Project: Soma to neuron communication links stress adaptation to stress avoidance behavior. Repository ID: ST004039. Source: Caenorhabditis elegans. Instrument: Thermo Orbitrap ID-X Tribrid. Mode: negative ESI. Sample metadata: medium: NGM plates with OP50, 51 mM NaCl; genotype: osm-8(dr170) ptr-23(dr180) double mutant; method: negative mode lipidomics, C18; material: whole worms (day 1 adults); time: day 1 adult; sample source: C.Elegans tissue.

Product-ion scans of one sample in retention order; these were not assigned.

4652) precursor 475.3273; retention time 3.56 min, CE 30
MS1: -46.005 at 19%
ProductMz | INTENSITY
53.972 | 11
59.014 | 100
61.988 | 10
149.068 | 10

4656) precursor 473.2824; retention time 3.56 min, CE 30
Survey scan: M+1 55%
ProductMz | INTENSITY
59.014 | 10
129.026 | 2
149.057 | 2
225.261 | 3
473.283 | 100

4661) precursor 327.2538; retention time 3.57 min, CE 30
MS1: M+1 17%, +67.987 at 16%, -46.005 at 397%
ProductMz | INTENSITY
59.014 | 28
104.862 | 8
170.969 | 7
253.847 | 10
309.246 | 24
327.252 | 100

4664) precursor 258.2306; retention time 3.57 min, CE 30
ProductMz | INTENSITY
59.014 | 34
68.094 | 29
87.009 | 100
200.216 | 30

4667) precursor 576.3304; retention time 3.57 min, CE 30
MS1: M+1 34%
ProductMz | INTENSITY
61.988 | 50
115.040 | 57
141.056 | 36
255.233 | 100
281.247 | 37
284.976 | 56
285.975 | 51
353.037 | 55
354.038 | 32
576.333 | 40

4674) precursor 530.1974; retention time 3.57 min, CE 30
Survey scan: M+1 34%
ProductMz | INTENSITY
59.014 | 100
61.988 | 18
211.054 | 21
257.226 | 28
301.218 | 78
448.508 | 18

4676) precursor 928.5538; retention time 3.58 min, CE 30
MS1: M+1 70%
ProductMz | INTENSITY
98.875 | 18
127.144 | 19
152.995 | 29
168.043 | 23
192.072 | 19
267.233 | 26
279.234 | 57
281.250 | 100
472.672 | 22
854.514 | 53

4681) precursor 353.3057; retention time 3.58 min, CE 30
ProductMz | INTENSITY
130.160 | 99
135.913 | 100

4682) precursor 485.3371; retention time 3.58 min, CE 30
ProductMz | INTENSITY
59.014 | 53
112.986 | 24
196.037 | 17
257.769 | 18
288.293 | 100
417.909 | 19

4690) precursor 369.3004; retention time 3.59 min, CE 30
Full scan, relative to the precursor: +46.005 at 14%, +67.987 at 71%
ProductMz | INTENSITY
59.014 | 8
136.037 | 4
157.834 | 4
351.290 | 16
369.303 | 100

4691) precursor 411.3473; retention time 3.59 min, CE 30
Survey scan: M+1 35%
ProductMz | INTENSITY
59.014 | 13
61.384 | 5
72.273 | 6
78.825 | 6
115.196 | 5
123.189 | 6
127.449 | 6
314.632 | 6
393.340 | 7
411.353 | 100

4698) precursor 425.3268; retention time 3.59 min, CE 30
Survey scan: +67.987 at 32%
ProductMz | INTENSITY
59.014 | 100
85.893 | 38
212.003 | 35

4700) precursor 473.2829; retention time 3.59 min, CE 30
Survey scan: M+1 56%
ProductMz | INTENSITY
59.014 | 100
61.988 | 60
159.153 | 44
334.792 | 49

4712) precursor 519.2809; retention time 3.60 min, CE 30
ProductMz | INTENSITY
59.014 | 89
79.881 | 73
97.066 | 100
99.045 | 87

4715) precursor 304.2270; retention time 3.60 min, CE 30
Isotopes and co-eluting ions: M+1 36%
ProductMz | INTENSITY
50.605 | 23
59.014 | 38
79.227 | 18
88.995 | 17
132.603 | 19
304.227 | 100

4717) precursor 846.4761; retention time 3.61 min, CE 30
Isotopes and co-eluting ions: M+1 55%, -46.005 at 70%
ProductMz | INTENSITY
115.040 | 23
115.956 | 26
269.249 | 100
275.165 | 22
281.249 | 34
361.691 | 25
466.299 | 41

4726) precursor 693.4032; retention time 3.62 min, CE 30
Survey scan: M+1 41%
ProductMz | INTENSITY
95.017 | 8
105.887 | 7
219.051 | 36
257.227 | 22
289.941 | 8
301.217 | 100
302.219 | 8
391.181 | 21
543.074 | 8
652.278 | 9

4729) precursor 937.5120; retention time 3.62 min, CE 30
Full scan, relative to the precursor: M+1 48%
ProductMz | INTENSITY
203.181 | 4
257.227 | 24
292.024 | 2
301.183 | 2
301.217 | 100
301.261 | 4
302.222 | 9
411.378 | 2
498.779 | 2
937.507 | 15

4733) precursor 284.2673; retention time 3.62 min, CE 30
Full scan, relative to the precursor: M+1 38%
ProductMz | INTENSITY
59.014 | 17
122.994 | 9
157.864 | 9
284.267 | 100

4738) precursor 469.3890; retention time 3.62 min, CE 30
ProductMz | INTENSITY
59.014 | 29
75.081 | 10
196.957 | 11
297.246 | 12
301.216 | 14
469.394 | 100

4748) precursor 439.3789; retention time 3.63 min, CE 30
ProductMz | INTENSITY
59.014 | 80
199.051 | 33
301.223 | 65
395.299 | 100

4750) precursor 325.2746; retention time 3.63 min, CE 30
ProductMz | INTENSITY
73.018 | 12
78.074 | 13
154.865 | 13
281.249 | 19
325.278 | 100

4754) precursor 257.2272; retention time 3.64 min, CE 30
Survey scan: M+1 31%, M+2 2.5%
ProductMz | INTENSITY
87.009 | 100
153.092 | 85
213.113 | 77

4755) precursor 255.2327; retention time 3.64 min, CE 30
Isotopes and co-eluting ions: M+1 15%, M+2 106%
ProductMz | INTENSITY
87.008 | 1
255.232 | 100

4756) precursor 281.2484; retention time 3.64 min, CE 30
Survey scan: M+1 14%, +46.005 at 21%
ProductMz | INTENSITY
281.249 | 100

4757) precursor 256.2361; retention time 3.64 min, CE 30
ProductMz | INTENSITY
55.896 | 3
59.043 | 3
256.236 | 100

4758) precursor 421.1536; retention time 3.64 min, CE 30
ProductMz | INTENSITY
52.073 | 20
59.014 | 100
92.122 | 23
142.876 | 21

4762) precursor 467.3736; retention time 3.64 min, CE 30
ProductMz | INTENSITY
59.014 | 3
196.038 | 11
197.042 | 3
214.050 | 2
269.249 | 33
270.219 | 2
270.252 | 100
271.254 | 2
449.359 | 2
467.376 | 24

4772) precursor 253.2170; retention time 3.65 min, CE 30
ProductMz | INTENSITY
124.878 | 7
197.848 | 8
209.154 | 51
253.217 | 100

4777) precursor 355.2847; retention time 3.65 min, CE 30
ProductMz | INTENSITY
59.014 | 20
286.326 | 12
293.281 | 14
297.244 | 34
305.356 | 12
309.325 | 13
337.273 | 20
355.280 | 100

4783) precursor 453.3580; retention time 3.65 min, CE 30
ProductMz | INTENSITY
54.892 | 15
59.014 | 38
172.047 | 14
184.825 | 14
453.354 | 100

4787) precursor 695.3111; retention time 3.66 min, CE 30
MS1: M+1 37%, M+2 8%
ProductMz | INTENSITY
78.959 | 1
205.159 | 1
427.187 | 1
653.302 | 3
695.312 | 100

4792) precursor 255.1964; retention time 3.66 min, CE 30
ProductMz | INTENSITY
255.087 | 1
255.162 | 1
255.197 | 9
255.232 | 100
255.259 | 2

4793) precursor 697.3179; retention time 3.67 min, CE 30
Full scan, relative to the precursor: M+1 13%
ProductMz | INTENSITY
90.167 | 83
425.121 | 81
448.533 | 68
697.318 | 100

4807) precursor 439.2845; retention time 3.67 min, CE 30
ProductMz | INTENSITY
59.014 | 52
381.338 | 55
395.296 | 27
439.279 | 100

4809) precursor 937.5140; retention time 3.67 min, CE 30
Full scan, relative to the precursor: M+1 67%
ProductMz | INTENSITY
129.894 | 43
281.247 | 33
301.218 | 100
302.222 | 60

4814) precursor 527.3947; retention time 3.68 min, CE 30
ProductMz | INTENSITY
58.695 | 37
59.014 | 100
60.597 | 34

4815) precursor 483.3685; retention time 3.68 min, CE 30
ProductMz | INTENSITY
59.014 | 73
71.893 | 22
84.927 | 23
103.024 | 21
225.764 | 23
307.174 | 24
423.380 | 48
483.375 | 100

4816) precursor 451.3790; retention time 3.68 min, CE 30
ProductMz | INTENSITY
57.035 | 65
59.014 | 98
291.093 | 87
407.352 | 100
433.164 | 70

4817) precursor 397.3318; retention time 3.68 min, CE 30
ProductMz | INTENSITY
59.014 | 17
73.030 | 15
150.055 | 11
244.889 | 14
337.924 | 15
379.325 | 23
397.336 | 100

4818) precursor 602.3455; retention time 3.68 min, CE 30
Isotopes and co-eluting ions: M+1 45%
ProductMz | INTENSITY
69.034 | 21
81.015 | 20
130.150 | 22
252.166 | 22
281.247 | 100
284.947 | 22
507.538 | 19

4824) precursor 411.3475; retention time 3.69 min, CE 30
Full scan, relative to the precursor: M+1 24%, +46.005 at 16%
ProductMz | INTENSITY
86.013 | 4
101.922 | 4
246.989 | 4
393.342 | 6
411.351 | 100

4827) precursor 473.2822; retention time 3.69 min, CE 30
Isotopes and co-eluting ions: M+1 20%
ProductMz | INTENSITY
59.014 | 12
87.008 | 3
180.039 | 2
399.235 | 3
473.283 | 100

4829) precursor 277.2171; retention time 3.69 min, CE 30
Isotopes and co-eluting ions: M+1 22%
ProductMz | INTENSITY
58.004 | 78
59.014 | 85
69.311 | 83
113.522 | 89
136.666 | 96
167.692 | 85
215.555 | 88
277.215 | 100

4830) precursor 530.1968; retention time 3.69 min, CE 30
ProductMz | INTENSITY
59.014 | 100
61.988 | 71
103.014 | 65
176.023 | 64

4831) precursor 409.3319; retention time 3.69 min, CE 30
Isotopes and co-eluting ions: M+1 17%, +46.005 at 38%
ProductMz | INTENSITY
57.902 | 8
199.862 | 7
307.883 | 8
365.348 | 10
409.335 | 100

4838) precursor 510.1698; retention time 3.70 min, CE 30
ProductMz | INTENSITY
59.014 | 15
143.071 | 9
426.077 | 30
494.137 | 100
510.169 | 18

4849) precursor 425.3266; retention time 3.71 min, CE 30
ProductMz | INTENSITY
59.014 | 55
170.065 | 42
189.962 | 36
225.008 | 100
283.304 | 38

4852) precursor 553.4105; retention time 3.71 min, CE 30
ProductMz | INTENSITY
59.014 | 100
107.104 | 47
122.075 | 60
132.845 | 43
143.883 | 41

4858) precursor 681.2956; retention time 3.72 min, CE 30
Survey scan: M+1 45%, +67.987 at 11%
ProductMz | INTENSITY
103.040 | 27
113.060 | 19
296.258 | 20
451.790 | 17
653.301 | 44
681.297 | 100

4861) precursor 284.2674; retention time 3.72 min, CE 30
ProductMz | INTENSITY
53.999 | 8
59.014 | 9
72.944 | 9
211.783 | 12
229.291 | 8
284.267 | 100

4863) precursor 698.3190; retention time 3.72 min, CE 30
ProductMz | INTENSITY
392.443 | 5
698.321 | 100

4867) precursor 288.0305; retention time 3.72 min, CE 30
ProductMz | INTENSITY
50.919 | 2
59.014 | 100
177.936 | 2
203.974 | 12
227.973 | 15
228.980 | 4

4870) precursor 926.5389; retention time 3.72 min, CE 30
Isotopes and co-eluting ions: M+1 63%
ProductMz | INTENSITY
152.996 | 29
172.943 | 21
279.233 | 100
281.249 | 45
289.219 | 23
310.166 | 24
443.206 | 25
509.910 | 24

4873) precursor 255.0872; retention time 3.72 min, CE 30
ProductMz | INTENSITY
255.163 | 1
255.199 | 6
255.233 | 100
255.259 | 2

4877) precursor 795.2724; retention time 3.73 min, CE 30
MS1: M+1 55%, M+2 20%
ProductMz | INTENSITY
100.933 | 100
109.066 | 7
158.975 | 58
159.067 | 8
196.039 | 7
243.815 | 6
281.251 | 13
314.824 | 7
339.889 | 7
740.058 | 7

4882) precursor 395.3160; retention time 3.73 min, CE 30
ProductMz | INTENSITY
59.014 | 29
73.030 | 26
93.085 | 22
395.312 | 100

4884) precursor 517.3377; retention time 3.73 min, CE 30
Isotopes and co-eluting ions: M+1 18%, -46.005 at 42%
ProductMz | INTENSITY
59.014 | 100
157.051 | 9
157.935 | 9
277.216 | 10

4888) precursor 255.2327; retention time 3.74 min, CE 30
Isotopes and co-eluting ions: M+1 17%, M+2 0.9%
ProductMz | INTENSITY
255.123 | 1
255.161 | 1
255.199 | 6
255.233 | 100
255.259 | 2
255.286 | 1
255.304 | 1

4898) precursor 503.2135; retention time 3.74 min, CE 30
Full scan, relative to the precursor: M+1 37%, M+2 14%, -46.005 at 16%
ProductMz | INTENSITY
55.913 | 6
59.014 | 4
111.965 | 2
394.415 | 2
474.660 | 3
503.214 | 100

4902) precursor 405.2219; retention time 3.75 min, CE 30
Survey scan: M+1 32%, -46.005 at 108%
ProductMz | INTENSITY
59.014 | 20
71.063 | 5
310.982 | 5
361.184 | 6
405.222 | 100

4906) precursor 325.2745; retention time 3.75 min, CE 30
ProductMz | INTENSITY
281.214 | 10
298.806 | 9
318.164 | 9
325.277 | 100

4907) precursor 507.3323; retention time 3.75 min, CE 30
ProductMz | INTENSITY
59.014 | 100
107.884 | 16
284.974 | 39
345.764 | 18
354.972 | 24
463.415 | 32

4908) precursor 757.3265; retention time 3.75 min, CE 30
ProductMz | INTENSITY
99.045 | 4
112.986 | 4
121.029 | 100
281.248 | 8
282.255 | 5
298.155 | 5
340.891 | 5

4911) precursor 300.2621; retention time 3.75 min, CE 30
ProductMz | INTENSITY
59.014 | 31
69.999 | 16
192.800 | 17
257.226 | 17
300.262 | 100

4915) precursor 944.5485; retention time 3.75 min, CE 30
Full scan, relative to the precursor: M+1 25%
ProductMz | INTENSITY
164.886 | 21
279.234 | 29
281.249 | 100
282.201 | 23
354.959 | 21
475.396 | 21

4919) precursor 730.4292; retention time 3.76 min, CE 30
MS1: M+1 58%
ProductMz | INTENSITY
80.896 | 74
113.194 | 66
244.931 | 64
281.249 | 100

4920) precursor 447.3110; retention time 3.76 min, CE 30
ProductMz | INTENSITY
59.014 | 100
225.008 | 70
316.993 | 60
390.218 | 49
447.312 | 49

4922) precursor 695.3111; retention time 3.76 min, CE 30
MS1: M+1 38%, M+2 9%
ProductMz | INTENSITY
78.959 | 1
205.160 | 1
653.301 | 3
695.312 | 100

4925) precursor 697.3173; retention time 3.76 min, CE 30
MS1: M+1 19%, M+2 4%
ProductMz | INTENSITY
74.427 | 64
77.592 | 61
120.568 | 56
274.615 | 68
697.317 | 100

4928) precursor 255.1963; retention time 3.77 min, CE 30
ProductMz | INTENSITY
255.162 | 1
255.199 | 6
255.233 | 100

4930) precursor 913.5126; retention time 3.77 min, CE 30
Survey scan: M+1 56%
ProductMz | INTENSITY
123.946 | 2
208.226 | 2
267.234 | 3
277.217 | 100
277.256 | 3
278.222 | 6
518.073 | 2
547.158 | 2
840.514 | 3
913.505 | 14

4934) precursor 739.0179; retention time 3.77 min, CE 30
ProductMz | INTENSITY
115.040 | 100
266.990 | 45
281.249 | 63
286.995 | 39

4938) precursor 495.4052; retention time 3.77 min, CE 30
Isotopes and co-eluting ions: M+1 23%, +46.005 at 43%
ProductMz | INTENSITY
58.024 | 13
59.014 | 21
61.988 | 17
220.051 | 14
359.969 | 11
495.405 | 100

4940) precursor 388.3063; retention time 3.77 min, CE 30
ProductMz | INTENSITY
59.014 | 100
88.118 | 22
215.153 | 22
328.285 | 37

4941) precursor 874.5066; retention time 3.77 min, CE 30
ProductMz | INTENSITY
128.084 | 7
158.196 | 10
239.201 | 100
281.249 | 9
283.264 | 9

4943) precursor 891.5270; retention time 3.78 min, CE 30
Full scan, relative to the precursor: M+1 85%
ProductMz | INTENSITY
122.066 | 4
254.144 | 4
255.233 | 100
891.518 | 23

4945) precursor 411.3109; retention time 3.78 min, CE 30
ProductMz | INTENSITY
338.957 | 37
349.345 | 46
393.339 | 100

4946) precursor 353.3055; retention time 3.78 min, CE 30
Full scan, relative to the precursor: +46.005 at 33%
ProductMz | INTENSITY
59.014 | 10
75.009 | 10
85.892 | 9
186.119 | 9
241.296 | 9
291.935 | 11
337.960 | 9
338.139 | 9
342.938 | 8
353.311 | 100

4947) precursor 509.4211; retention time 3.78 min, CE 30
ProductMz | INTENSITY
56.956 | 9
59.014 | 15
166.910 | 9
219.099 | 9
425.079 | 44
426.074 | 11
491.413 | 13
493.141 | 86
494.140 | 26
509.423 | 100

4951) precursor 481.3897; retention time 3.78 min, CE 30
ProductMz | INTENSITY
59.014 | 100
84.817 | 83
85.804 | 63
99.518 | 61
152.911 | 72
174.252 | 59
241.625 | 58

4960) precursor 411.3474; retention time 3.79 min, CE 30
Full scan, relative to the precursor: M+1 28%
ProductMz | INTENSITY
59.014 | 7
90.967 | 3
128.976 | 3
393.340 | 12
411.351 | 100

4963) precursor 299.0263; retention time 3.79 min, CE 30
ProductMz | INTENSITY
59.014 | 66
137.177 | 22
157.123 | 26
217.003 | 28
253.254 | 59
282.992 | 23
299.026 | 100

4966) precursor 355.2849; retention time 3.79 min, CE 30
ProductMz | INTENSITY
59.014 | 100
236.233 | 49
337.273 | 65

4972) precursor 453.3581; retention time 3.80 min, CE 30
ProductMz | INTENSITY
59.014 | 46
70.044 | 22
71.003 | 28
453.364 | 100

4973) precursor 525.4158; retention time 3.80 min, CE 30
ProductMz | INTENSITY
59.014 | 30
353.034 | 15
484.140 | 13
507.411 | 15
525.414 | 100

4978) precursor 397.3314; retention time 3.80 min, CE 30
ProductMz | INTENSITY
53.070 | 19
57.035 | 18
59.014 | 29
95.044 | 16
99.995 | 18
194.118 | 18
220.794 | 16
339.291 | 29
397.326 | 100

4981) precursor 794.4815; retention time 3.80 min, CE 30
ProductMz | INTENSITY
91.898 | 22
92.874 | 28
100.934 | 47
109.066 | 64
153.057 | 55
158.976 | 35
281.250 | 100
506.328 | 52
720.437 | 59

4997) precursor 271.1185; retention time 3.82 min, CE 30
ProductMz | INTENSITY
59.014 | 51
87.009 | 34
88.881 | 18
183.103 | 34
227.130 | 21
271.121 | 100

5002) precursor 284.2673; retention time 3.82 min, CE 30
ProductMz | INTENSITY
58.237 | 8
59.014 | 14
69.625 | 9
138.479 | 8
180.529 | 9
284.267 | 100

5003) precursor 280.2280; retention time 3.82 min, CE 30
ProductMz | INTENSITY
79.044 | 100
96.429 | 93
109.300 | 93

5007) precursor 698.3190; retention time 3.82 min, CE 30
ProductMz | INTENSITY
75.043 | 74
101.024 | 80
115.039 | 86
299.079 | 69
493.447 | 86
698.311 | 100

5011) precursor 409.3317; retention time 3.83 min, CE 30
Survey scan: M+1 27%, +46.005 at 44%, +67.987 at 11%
ProductMz | INTENSITY
60.129 | 12
64.880 | 15
84.605 | 11
165.100 | 11
247.092 | 13
409.329 | 100

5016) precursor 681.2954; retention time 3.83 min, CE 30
ProductMz | INTENSITY
91.122 | 67
158.975 | 100
248.732 | 82
306.059 | 67
363.146 | 66
374.064 | 77
608.128 | 70
642.139 | 79

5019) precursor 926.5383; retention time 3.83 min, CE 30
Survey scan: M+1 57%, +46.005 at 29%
ProductMz | INTENSITY
152.996 | 23
219.101 | 24
279.234 | 100
281.249 | 54
303.233 | 39
350.393 | 25
625.344 | 26

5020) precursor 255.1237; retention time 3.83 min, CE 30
ProductMz | INTENSITY
255.161 | 1
255.200 | 5
255.233 | 100

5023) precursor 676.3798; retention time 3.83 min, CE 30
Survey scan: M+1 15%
ProductMz | INTENSITY
141.017 | 100
176.874 | 13
187.934 | 16
213.114 | 17
324.708 | 15
469.493 | 14
551.200 | 15

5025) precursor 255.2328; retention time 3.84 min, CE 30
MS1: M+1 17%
ProductMz | INTENSITY
255.161 | 1
255.200 | 5
255.233 | 100
255.287 | 1
255.303 | 1

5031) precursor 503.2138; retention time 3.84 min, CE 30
ProductMz | INTENSITY
59.014 | 51
127.846 | 21
241.967 | 23
427.074 | 61
503.212 | 100

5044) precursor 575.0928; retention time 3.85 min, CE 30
ProductMz | INTENSITY
78.959 | 10
114.056 | 8
122.091 | 5
151.175 | 5
152.996 | 14
283.264 | 100
284.974 | 50
295.266 | 8
353.036 | 37
439.536 | 6
